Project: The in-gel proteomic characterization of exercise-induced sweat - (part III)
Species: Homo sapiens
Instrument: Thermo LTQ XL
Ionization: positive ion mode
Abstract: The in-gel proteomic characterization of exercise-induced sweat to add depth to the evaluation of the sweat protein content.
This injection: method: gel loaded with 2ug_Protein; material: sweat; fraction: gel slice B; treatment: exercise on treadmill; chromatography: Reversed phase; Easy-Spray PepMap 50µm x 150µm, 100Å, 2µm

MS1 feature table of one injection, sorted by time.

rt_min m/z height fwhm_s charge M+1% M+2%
11.89 436.967 2.7e4 370 - - -
12.15 440.868 3.8e4 277 - - -
12.15 442.907 3.3e4 269 - - -
12.15 587.852 2.4e4 331 - - -
12.27 572.864 6.7e4 209 - - -
12.27 555.915 5.5e4 210 - - -
12.27 554.854 4.4e4 254 - - -
12.27 454.900 4.4e4 391 - - -
12.27 550.960 2.4e4 286 - - -
12.40 560.870 2.5e5 179 - - -
12.40 424.896 2.3e5 232 1 7 2
12.40 598.869 4.4e4 127 1 12 46
12.40 556.887 3.3e4 127 - - -
12.40 462.893 2.4e4 135 - - -
12.40 577.898 2.1e4 194 - - -
12.40 464.889 2.1e4 112 - - -
12.40 838.837 2.0e4 127 - - -
12.52 690.828 8.3e4 150 - - -
12.52 441.922 7.4e4 262 1 8 -
12.52 708.839 5.7e4 179 1 12 -
12.52 660.874 4.7e4 150 1 11 -
12.52 796.849 3.2e4 105 - - -
12.52 571.878 3.1e4 150 - - -
12.52 734.843 2.8e4 97 1 22 -
12.52 457.895 2.1e4 255 - - -
12.65 696.845 1.6e5 157 - - -
12.65 832.820 9.3e4 142 1 15 -
12.65 712.818 3.8e4 164 - - -
12.65 544.893 3.5e4 179 - - -
12.65 713.872 2.4e4 164 - - -
12.78 566.887 8.8e4 194 1 8 -
12.78 968.795 5.5e4 112 1 14 -
12.78 848.794 3.5e4 134 1 18 -
12.78 561.874 2.4e4 164 - - -
12.78 408.918 2.2e4 202 1 25 32
12.78 612.812 2.0e4 171 - - -
12.78 680.867 2.0e4 149 1 26 -
12.90 826.803 8.6e4 142 1 10 -
12.90 482.854 3.5e4 224 - - -
12.90 1098.752 2.9e4 127 1 15 -
12.90 842.776 2.3e4 149 - - -
13.02 430.913 1.6e5 187 - - -
13.02 962.778 5.4e4 127 1 16 -
13.02 978.751 2.7e4 120 - - -
13.02 446.886 2.3e4 157 - - -
13.02 1104.769 2.1e4 105 1 28 -
13.15 576.843 5.8e4 201 - - -
13.15 702.862 4.6e4 157 - - -
13.15 618.829 3.1e4 179 - - -
13.15 706.801 2.7e4 217 - - -
13.39 697.849 1.9e4 134 - - -
13.89 535.848 2.2e4 216 - - -
17.02 537.311 5.8e4 149 1 25 -
17.15 515.329 8.4e4 171 1 23 -
19.36 564.767 4.9e4 48 2 45 -
19.36 513.314 2.5e4 48 - - -
21.31 523.285 3.9e4 40 2 39 -
21.31 758.415 3.6e4 40 1 35 -
21.31 932.480 2.7e4 40 1 39 -
21.31 661.362 2.3e4 40 1 26 -
21.58 722.324 3.2e4 40 2 69 -
22.23 443.040 1.2e5 165 1 12 16
22.23 421.059 3.5e4 165 - - -
23.54 636.260 2.1e4 39 - - -
23.80 672.404 2.2e5 62 1 33 6
23.80 472.287 1.8e5 54 1 21 2
23.80 842.509 1.6e5 47 1 40 10
23.80 571.356 1.2e5 54 1 25 4
23.80 421.758 8.1e4 47 2 41 -
23.80 385.256 2.1e4 78 - - -
24.19 428.766 2.7e4 55 2 41 -
24.45 767.046 2.2e4 24 - - -
24.58 743.441 2.7e5 109 1 38 8
24.58 435.774 8.2e4 39 2 44 -
24.97 857.133 2.4e4 23 2 73 -
25.63 637.330 2.4e4 32 2 70 -
26.29 738.396 8.2e4 24 - - -
26.69 1000.498 2.0e4 39 1 50 15
27.21 708.363 4.7e4 24 2 63 -
28.41 1113.457 2.7e4 32 - - -
30.40 625.306 7.1e4 24 - - -
30.93 766.347 3.5e4 32 2 66 -
30.93 702.393 2.6e4 32 - - -
31.32 789.332 4.1e4 31 2 87 -
31.98 913.906 7.8e4 24 2 102 -
32.12 965.151 4.9e4 25 - - -
32.40 651.985 2.1e4 25 - - -
32.93 831.425 5.4e4 32 2 76 -
33.34 783.403 2.9e4 40 2 67 -
33.47 737.706 6.3e5 32 3 117 -
33.47 1106.056 1.2e5 32 2 121 -
33.47 732.031 5.7e4 24 3 86 -
33.47 1091.548 5.3e4 32 1 59 18
33.47 663.381 4.3e4 24 1 33 -
33.47 791.440 4.0e4 24 1 38 -
33.47 1220.590 3.8e4 32 1 66 23
33.47 403.230 2.9e4 32 - - -
33.47 1117.046 2.5e4 40 2 123 -
33.47 920.483 2.5e4 24 1 31 -
33.47 516.313 2.1e4 32 - - -
33.60 742.711 6.9e5 32 3 70 -
33.60 878.436 1.6e5 32 1 40 11
33.60 779.367 1.2e5 32 1 35 11
33.60 743.714 8.1e4 40 - - -
33.60 991.520 7.0e4 32 1 47 13
33.60 1120.563 4.2e4 32 1 52 -
33.60 560.784 3.8e4 32 2 59 -
33.60 1013.598 3.4e4 32 1 57 -
33.60 710.838 3.3e4 32 2 69 -
33.60 551.256 3.3e4 32 1 25 -
33.60 1177.584 2.6e4 40 1 63 -
33.60 589.295 2.2e4 32 2 47 -
33.60 664.341 1.9e4 32 1 24 -
33.74 747.049 5.6e4 24 3 128 -
33.88 897.911 1.6e6 32 2 93 -
33.88 777.388 1.2e5 24 1 32 -
33.88 908.901 6.6e4 32 2 92 -
33.88 890.473 5.7e4 32 1 45 -
33.88 690.356 4.6e4 24 1 32 -
33.88 1003.556 3.5e4 24 - - -
33.88 447.255 3.1e4 24 - - -
33.88 905.348 2.9e4 40 1 38 -
33.88 916.883 2.4e4 32 1 61 -
33.88 1018.433 2.2e4 40 1 59 -
33.88 888.905 2.1e4 24 1 65 -
33.88 919.892 2.1e4 24 2 98 -
33.88 986.983 2.0e4 49 2 148 -
33.88 792.263 2.0e4 32 - - -
34.14 556.678 2.2e4 33 - - -
34.28 584.643 2.3e4 33 - - -
34.41 829.881 4.0e4 24 2 53 -
34.41 959.150 3.2e4 24 3 159 -
34.68 682.347 3.1e4 49 3 97 -
35.23 1096.506 4.0e4 25 2 76 -
35.23 879.174 3.5e4 25 - - -
35.23 878.923 3.2e4 25 - - -
35.23 703.540 2.5e4 33 - - -
35.23 703.340 2.4e4 33 - - -
35.37 970.970 2.1e5 34 2 96 -
35.51 978.020 9.1e4 41 2 94 -
35.51 652.349 3.2e4 33 3 111 -
35.79 979.490 3.8e4 24 - - -
35.79 642.386 2.1e4 24 2 67 -
36.05 1071.548 3.5e4 40 1 68 -
36.18 1007.490 2.3e4 32 - - -
36.32 761.731 2.3e5 34 - - -
36.32 956.431 4.5e4 33 - - -
36.46 815.411 1.2e5 26 2 81 -
36.75 1088.516 9.3e4 34 2 100 -
36.89 797.407 4.7e4 34 2 100 -
37.57 1058.017 2.4e4 26 - - -
37.86 1088.006 6.1e4 35 - - -
37.86 910.246 3.9e4 43 - - -
37.86 763.063 3.4e4 43 - - -
37.86 728.197 3.3e4 59 - - -
38.00 682.368 1.0e5 33 3 114 -
38.00 984.471 3.9e4 85 - - -
38.00 970.458 2.5e4 85 - - -
38.28 937.498 1.8e5 33 2 108 -
38.28 903.935 2.2e4 159 - - -
38.41 964.263 1.7e5 217 - - -
38.41 964.063 9.7e4 225 1 55 -
38.41 671.820 5.5e4 42 2 85 -
38.41 839.192 4.3e4 25 2 140 -
38.41 833.414 4.3e4 50 - - -
38.41 963.862 3.9e4 42 - - -
38.41 961.059 3.9e4 168 - - -
38.55 964.463 1.5e5 242 - - -
38.55 964.863 1.0e5 217 - - -
38.55 839.442 6.6e4 184 2 82 -
38.55 728.714 2.5e4 34 - - -
38.55 995.463 2.0e4 201 - - -
38.69 987.475 7.4e4 51 - - -
38.84 1574.637 2.2e4 34 - - -
38.98 910.493 3.5e4 234 - - -
38.98 728.397 3.2e4 68 - - -
38.98 633.669 2.0e4 50 - - -
39.12 964.663 1.0e5 234 - - -
39.12 929.460 6.7e4 43 - - -
39.12 965.262 3.1e4 208 - - -
39.26 1080.512 1.6e5 42 - - -
39.26 755.949 2.0e4 50 - - -
39.41 835.694 8.9e5 66 - - -
39.41 835.194 4.9e5 33 - - -
39.41 831.940 4.2e5 167 - - -
39.41 831.690 2.9e5 83 2 156 -
39.41 1008.543 1.0e5 75 2 92 -
39.41 827.687 6.7e4 25 - - -
39.41 779.951 4.6e4 92 2 100 -
39.41 1108.917 4.0e4 58 - - -
39.41 1023.053 4.0e4 58 2 141 -
39.41 827.435 3.9e4 183 1 75 -
39.41 1209.603 3.6e4 133 1 61 -
39.41 998.119 3.0e4 50 - - -
39.41 1108.550 3.0e4 50 - - -
39.41 1201.574 2.7e4 125 - - -
39.41 1109.251 2.6e4 167 - - -
39.41 1109.591 2.3e4 41 - - -
39.41 1058.076 2.2e4 33 - - -
39.41 827.188 2.2e4 25 - - -
